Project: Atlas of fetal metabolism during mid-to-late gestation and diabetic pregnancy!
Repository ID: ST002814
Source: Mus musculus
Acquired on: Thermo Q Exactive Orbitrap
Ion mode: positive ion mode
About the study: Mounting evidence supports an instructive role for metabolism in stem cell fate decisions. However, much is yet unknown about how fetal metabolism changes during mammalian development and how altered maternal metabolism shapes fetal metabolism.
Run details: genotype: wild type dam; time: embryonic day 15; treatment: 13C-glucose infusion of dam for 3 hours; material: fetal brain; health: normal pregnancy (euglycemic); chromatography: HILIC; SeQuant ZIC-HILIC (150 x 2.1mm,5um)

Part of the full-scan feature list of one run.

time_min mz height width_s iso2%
19.74 212.1147 1.0e4 59 -
19.74 102.0133 6.9e3 293 -
19.74 299.9556 4.8e3 220 -
19.74 198.0164 4.5e3 244 -
19.74 278.9274 4.4e3 147 -
19.74 250.9328 4.4e3 39 -
19.74 112.0508 4.2e3 25 -
19.74 300.1937 4.1e3 56 -
19.80 198.0007 3.4e4 297 -
19.80 180.0442 3.2e4 331 -
19.80 142.0054 2.0e4 279 -
19.80 340.9149 1.6e4 282 -
19.80 180.0026 8.8e3 262 -
19.80 223.9797 5.4e3 248 -
19.80 235.9773 4.7e3 245 -
19.80 538.8381 4.5e3 88 -
19.80 319.9290 4.4e3 169 -
19.80 232.1175 4.2e3 35 -
19.80 185.1537 3.8e3 21 -
19.80 195.9773 3.8e3 39 -
19.85 274.9434 1.6e4 286 -
19.85 212.0525 1.4e4 155 -
19.85 257.9668 6.8e3 265 -
19.97 212.1030 3.2e4 123 -
19.97 212.0098 1.9e4 38 -
19.97 275.9775 5.8e3 248 -
19.97 212.1409 4.8e3 17 -
19.97 352.9367 4.4e3 56 -
19.97 400.8813 4.3e3 59 -
19.97 271.2261 4.1e3 21 -
19.97 419.8908 3.5e3 60 -
20.03 118.1203 6.6e3 226 -
20.03 280.9831 5.4e3 251 -
20.03 286.2007 4.5e3 101 -
20.09 89.1078 1.6e5 237 -
20.09 212.1052 3.5e4 263 -
20.09 72.0814 3.5e4 237 -
20.09 437.8980 7.2e3 262 -
20.09 151.0864 4.7e3 81 -
20.09 370.2326 4.0e3 67 -
